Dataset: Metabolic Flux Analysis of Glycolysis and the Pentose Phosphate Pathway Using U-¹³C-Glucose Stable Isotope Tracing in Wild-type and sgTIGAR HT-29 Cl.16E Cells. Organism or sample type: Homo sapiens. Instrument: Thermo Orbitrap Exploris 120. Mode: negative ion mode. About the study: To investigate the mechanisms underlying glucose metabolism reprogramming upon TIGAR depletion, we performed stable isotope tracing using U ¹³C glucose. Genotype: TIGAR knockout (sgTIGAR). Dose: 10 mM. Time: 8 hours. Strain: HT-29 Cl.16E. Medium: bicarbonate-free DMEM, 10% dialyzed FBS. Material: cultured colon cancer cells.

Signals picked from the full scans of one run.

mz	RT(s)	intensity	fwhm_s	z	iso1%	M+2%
246.9813	263	1.8e5	2	-	-	-
472.0037	263	5.5e5	9	-	-	-
996.9891	263	4.9e5	6	2	81	-
141.0600	263	2.6e5	2	-	-	-
1037.9901	264	4.7e5	2	-	-	-
305.0139	264	4.6e5	2	-	-	-
863.0064	264	3.6e5	2	-	-	-
141.0140	264	1.0e6	4	-	-	-
955.9878	264	6.0e5	3	2	72	-
328.9844	264	4.0e5	8	-	-	-
751.4817	264	3.1e5	5	-	-	-
448.0372	264	2.0e5	4	-	-	-
387.0106	264	6.2e5	3	-	-	-
780.5031	264	5.0e5	1	-	-	-
984.9697	264	2.0e5	2	-	-	-
926.9668	264	1.1e6	4	-	-	-
403.0000	264	8.0e5	12	-	-	-
918.9796	264	3.8e5	6	-	-	-
869.9908	264	3.1e5	3	-	-	-
778.9919	264	3.0e5	7	-	-	-
1000.9821	264	2.5e5	5	-	-	-
739.5013	264	2.4e5	3	-	-	-
299.0061	264	1.9e5	5	-	-	-
792.4832	265	3.5e5	6	-	-	-
799.9690	265	2.5e5	3	-	-	-
305.0388	265	2.1e5	2	-	-	-
874.4861	265	4.0e5	3	-	-	-
938.0810	265	2.4e5	2	-	-	-
832.9834	265	6.8e5	5	2	68	-
967.9683	265	4.1e5	5	2	71	-
856.9446	265	2.6e5	2	-	-	-
79.4492	265	1.3e6	2	-	-	-
718.0128	265	5.0e5	3	-	-	-
141.0240	265	2.9e5	3	-	-	-
828.9898	265	2.5e5	2	-	-	-
896.0217	265	2.0e5	4	-	-	-
885.9651	266	4.2e5	5	-	-	-
696.9889	266	3.2e5	6	-	-	-
814.0187	266	2.9e5	4	1	56	-
856.0783	266	2.5e5	2	-	-	-
938.9473	266	2.1e5	6	-	-	-
746.9859	266	1.8e5	3	-	-	-
750.9799	266	7.3e5	5	-	-	-
873.9846	266	6.8e5	5	-	-	-
130.0874	266	4.5e5	22	-	-	-
836.9762	266	4.1e5	8	-	-	-
387.0111	266	3.6e5	5	-	-	-
800.0158	266	3.2e5	2	-	-	-
1020.9503	266	2.2e5	5	-	-	-
897.9461	266	2.1e5	5	-	-	-
733.0122	266	1.9e5	5	-	-	-
963.9743	266	1.9e5	2	-	-	-
882.0180	266	1.8e5	2	-	-	-
1008.9693	266	8.0e5	7	1	26	-
709.9786	266	4.3e5	6	-	-	-
979.9489	266	3.6e5	4	-	-	-
881.9712	266	2.5e5	3	2	54	-
893.9525	266	2.3e5	2	-	-	-
845.4651	266	2.2e5	1	-	-	-
721.9592	266	1.8e5	4	-	-	-
791.9817	267	7.1e5	6	-	-	-
554.0068	267	6.5e5	11	-	-	-
803.9624	267	3.4e5	6	2	67	-
246.0418	267	2.6e5	5	-	-	-
840.9700	267	2.6e5	4	-	-	-
754.9735	267	3.8e5	9	-	-	-
939.4490	267	1.9e5	4	-	-	-
844.9638	267	6.3e5	8	1	23	-
387.0130	267	2.2e5	2	-	-	-
934.9535	267	1.9e5	5	2	61	-
143.9914	267	1.8e6	7	-	-	-
225.9945	267	6.5e5	9	-	-	-
672.9705	267	3.9e5	8	-	-	-
164.0387	267	2.8e5	3	-	-	-
770.9480	267	2.5e5	1	-	-	-
119.0170	268	7.0e5	5	-	-	-
217.0030	268	5.4e5	57	-	-	-
762.9608	268	4.3e5	6	-	-	-
758.9671	268	2.1e5	2	-	-	-
852.9512	268	1.8e5	5	-	-	-
259.0911	268	2.5e5	4	-	-	-
335.1476	268	2.3e5	3	-	-	-
680.9578	268	2.2e5	3	-	-	-
991.9294	268	2.2e5	3	-	-	-
614.9859	268	2.3e5	6	-	-	-
235.9736	268	2.1e5	10	-	-	-
668.9772	268	1.8e5	6	-	-	-
143.9914	269	1.5e6	2	-	-	-
590.9676	269	2.6e5	7	-	-	-
156.9909	269	1.8e5	6	-	-	-
119.0170	269	8.7e5	4	-	-	-
154.9473	269	3.7e5	3	-	-	-
443.1407	269	2.7e5	2	-	-	-
161.0455	269	1.8e5	3	-	-	-
168.9894	270	6.5e5	19	-	-	-
224.0234	270	4.7e5	2	-	-	-
223.0277	270	4.4e5	2	-	-	-
156.0278	271	8.6e5	1	-	-	-
112.0516	271	4.8e5	2	-	-	-
158.0345	271	4.3e5	1	-	-	-
